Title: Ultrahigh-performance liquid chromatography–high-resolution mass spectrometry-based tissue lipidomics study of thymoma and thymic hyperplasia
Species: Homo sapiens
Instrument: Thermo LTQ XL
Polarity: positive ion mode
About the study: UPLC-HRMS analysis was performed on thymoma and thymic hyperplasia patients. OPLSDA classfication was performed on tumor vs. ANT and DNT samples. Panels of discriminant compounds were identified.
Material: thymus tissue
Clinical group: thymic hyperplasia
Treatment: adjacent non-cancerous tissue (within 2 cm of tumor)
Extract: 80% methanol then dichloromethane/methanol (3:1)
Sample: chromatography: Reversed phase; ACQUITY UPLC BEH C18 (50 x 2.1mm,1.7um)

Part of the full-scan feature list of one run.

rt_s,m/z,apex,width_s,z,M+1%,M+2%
440,784.514,9.7e3,12,1,65,-
440,900.549,7.9e3,13,1,61,-
440,758.432,6.1e3,4,-,-,-
440,745.629,5.5e3,9,1,45,-
440,785.511,4.6e3,9,-,-,-
440,794.741,4.6e3,9,-,-,-
441,522.594,9.0e3,18,-,-,-
441,792.585,8.2e3,15,1,58,-
441,429.082,4.6e3,4,-,-,-
444,854.571,1.0e4,13,-,-,-
444,540.532,5.1e3,17,-,-,-
444,775.550,4.4e3,12,-,-,-
445,784.654,6.2e3,40,-,-,-
445,706.611,4.1e3,6,-,-,-
447,612.589,1.2e4,10,1,27,21
447,818.602,8.0e3,13,1,52,-
447,705.621,3.9e3,13,-,-,-
447,797.585,3.7e3,10,-,-,-
448,792.549,1.9e4,14,-,-,-
448,855.575,5.0e3,14,-,-,-
450,798.597,2.0e4,10,1,55,13
450,909.541,9.4e3,14,-,-,-
450,196.810,7.9e3,16,-,-,-
450,627.531,5.9e3,14,1,50,-
451,930.602,5.5e3,13,1,63,-
451,958.527,5.2e3,14,-,-,-
451,617.559,4.6e3,12,-,-,-
451,151.096,4.4e3,10,-,-,-
451,545.458,3.8e3,30,-,-,-
451,1045.498,3.8e3,12,1,52,-
452,100.512,6.2e4,13,-,-,-
452,932.618,3.1e4,13,1,49,14
452,100.623,3.0e4,13,-,-,-
452,887.560,7.7e3,15,1,67,-
452,113.070,4.2e3,7,-,-,-
452,100.734,4.2e3,8,-,-,-
452,786.609,3.7e3,11,-,-,-
453,569.559,6.5e3,12,1,42,-
454,524.501,1.5e4,12,1,39,-
454,544.455,1.1e4,69,-,-,-
454,572.486,1.1e4,42,1,35,-
454,957.524,9.6e3,13,-,-,-
454,824.612,5.6e3,16,1,49,44
454,632.606,4.4e3,28,-,-,-
454,905.621,4.0e3,13,-,-,-
455,494.563,1.5e4,11,1,27,-
455,910.545,4.5e3,14,-,-,-
455,748.524,4.2e3,13,-,-,-
456,150.112,5.4e3,36,-,-,-
456,112.075,3.9e3,96,-,-,-
457,766.571,1.2e4,13,1,44,-
458,214.089,9.3e3,87,-,-,-
458,134.986,6.2e3,88,-,-,-
458,784.515,3.9e3,9,-,-,-
459,738.502,9.0e3,11,1,45,-
459,716.491,6.9e3,14,-,-,-
459,832.486,4.7e3,12,1,55,-
461,784.657,5.8e3,8,-,-,-
461,575.471,4.4e3,15,-,-,-
461,784.524,4.3e3,14,1,65,-
462,784.558,1.1e4,17,1,44,-
462,784.534,5.7e3,13,1,52,-
462,788.593,3.8e3,16,-,-,-
462,720.568,3.7e3,6,-,-,-
463,196.812,7.3e3,7,-,-,-
463,764.531,6.3e3,9,-,-,-
463,784.516,4.5e3,14,1,49,-
463,198.694,3.9e3,8,-,-,-
464,784.627,9.4e3,15,1,49,-
464,716.557,6.0e3,7,1,68,-
464,650.532,4.3e3,16,-,-,-
464,920.460,3.9e3,13,1,52,-
464,717.548,3.8e3,9,-,-,-
465,784.480,4.2e3,13,-,-,-
465,784.683,3.7e3,9,-,-,-
466,682.360,5.1e3,39,-,-,-
466,132.137,4.1e3,21,-,-,-
467,118.086,6.8e4,20,-,-,-
467,710.569,7.6e3,13,1,60,-
468,575.482,5.6e3,5,-,-,-
468,682.538,4.4e3,11,-,-,-
468,158.117,3.8e3,78,-,-,-
469,838.556,4.5e4,19,1,42,-
469,430.407,1.3e4,88,-,-,-
470,796.582,4.8e4,11,1,34,8
470,692.556,9.4e3,13,1,48,-
470,822.597,5.8e3,18,1,50,-
472,774.598,4.8e4,14,1,37,9
472,880.587,2.1e4,15,1,51,10
472,205.085,4.7e3,70,-,-,-
473,840.562,6.3e3,18,-,-,-
474,611.226,5.2e3,8,-,-,-
474,610.250,5.0e3,7,1,57,-
474,611.132,4.3e3,7,-,-,-
474,610.100,3.9e3,15,1,56,51
475,611.203,1.3e4,13,-,-,-
475,610.145,1.0e4,11,1,60,45
475,196.803,8.2e3,9,-,-,-
475,610.268,4.6e3,11,-,-,-
475,610.091,4.0e3,11,1,56,-
475,613.210,3.7e3,11,-,-,-
476,531.348,4.6e3,52,-,-,-
476,318.299,4.3e3,95,-,-,-
477,800.612,8.9e3,16,1,53,-
477,634.538,7.0e3,16,1,40,-
477,564.533,6.5e3,13,-,-,-
477,152.548,5.4e3,13,-,-,-
477,616.171,4.1e3,11,-,-,-
477,152.798,3.7e3,12,-,-,-
478,611.209,1.3e4,13,-,-,-
478,611.258,3.7e3,6,-,-,-
479,159.149,4.6e3,74,-,-,-
479,610.114,4.5e3,13,1,58,-
479,610.283,4.3e3,10,-,-,-
479,610.260,4.1e3,13,-,-,-
479,794.748,4.0e3,48,-,-,-
479,331.339,3.9e3,77,-,-,-
480,145.169,5.6e4,87,1,4,-
480,611.165,1.1e4,12,-,-,-
480,610.136,1.1e4,10,1,52,44
480,610.227,9.2e3,10,-,-,-
480,612.162,7.6e3,11,-,-,-
480,610.240,7.1e3,15,-,-,-
480,611.229,6.3e3,5,1,50,-
480,616.179,5.5e3,9,-,-,-
480,240.180,5.4e3,12,-,-,-
480,611.238,4.6e3,8,-,-,-
480,612.227,4.1e3,7,-,-,-
480,568.583,3.8e3,4,-,-,-
481,766.537,7.2e4,19,1,37,6
481,141.138,1.1e4,61,-,-,-
481,614.189,5.2e3,17,-,-,-
481,304.299,4.0e3,35,-,-,-
482,718.572,2.6e4,16,1,38,10
482,612.151,6.6e3,15,-,-,-
484,358.367,2.1e4,86,1,19,-
484,143.154,1.1e4,34,-,-,-
484,610.163,9.9e3,10,-,-,-
486,141.113,8.6e3,48,-,-,-
487,782.568,5.4e4,13,1,39,4
487,502.291,1.4e4,15,-,-,-
487,724.606,5.8e3,11,1,42,-
487,556.491,5.0e3,18,-,-,-
488,742.571,2.9e4,14,1,40,-
488,584.523,1.9e4,16,1,26,-
488,660.554,1.7e4,14,-,-,-
488,660.637,1.5e4,59,1,45,-
488,384.934,6.9e3,61,-,-,-
488,198.692,4.2e3,15,-,-,-
489,516.424,8.5e3,85,-,-,-
490,797.610,4.6e3,14,-,-,-
492,436.341,6.6e4,80,-,-,-
492,324.216,2.0e4,54,-,-,-
492,116.106,1.6e4,81,-,-,-
492,530.345,1.6e4,80,-,-,-
492,600.518,1.1e4,13,1,34,-
492,820.618,1.0e4,17,1,53,-
492,302.305,9.9e3,91,-,-,-
492,833.598,8.6e3,15,-,-,-
492,460.267,8.0e3,86,-,-,-
492,875.530,5.5e3,20,1,53,-
492,196.154,4.5e3,41,-,-,-
492,131.117,3.9e3,55,-,-,-
493,117.138,2.3e4,83,-,-,-
493,834.216,6.7e3,12,1,71,49
494,405.784,5.6e3,12,2,37,-
495,100.111,1.7e4,71,-,-,-
495,522.522,1.0e4,12,1,36,-
496,724.526,4.1e4,12,1,41,9
496,330.336,2.5e4,85,-,-,-
496,125.107,1.8e4,84,-,-,-
496,798.597,1.3e4,17,1,42,-
496,437.344,1.1e4,44,-,-,-
496,157.133,1.0e4,47,-,-,-
496,522.595,9.9e3,42,-,-,-
496,114.110,4.6e3,22,-,-,-
496,156.149,3.9e3,73,-,-,-
497,594.580,2.4e4,12,1,31,-
497,792.551,8.1e3,13,1,44,-
497,196.808,7.4e3,13,-,-,-
497,567.579,4.6e3,11,-,-,-
498,274.274,2.9e4,89,-,-,-
498,810.521,5.3e3,27,-,-,-
500,250.956,4.2e4,85,-,-,-
500,130.158,1.7e4,68,-,-,-
501,196.803,5.9e3,4,-,-,-
502,768.552,4.1e4,15,1,36,11
502,104.106,1.5e4,67,-,-,-
503,268.300,1.7e4,11,-,-,-
503,269.284,4.9e3,7,-,-,-
503,708.453,3.8e3,14,-,-,-
504,604.579,1.6e4,13,1,38,16
504,765.576,9.1e3,12,-,-,-
504,311.330,4.9e3,12,-,-,-
504,378.999,4.2e3,74,-,-,-
505,836.614,3.2e4,15,-,-,-
505,750.541,2.2e4,16,1,34,17
505,709.486,5.1e3,5,-,-,-
505,709.539,4.8e3,10,-,-,-
505,731.488,4.3e3,11,-,-,-
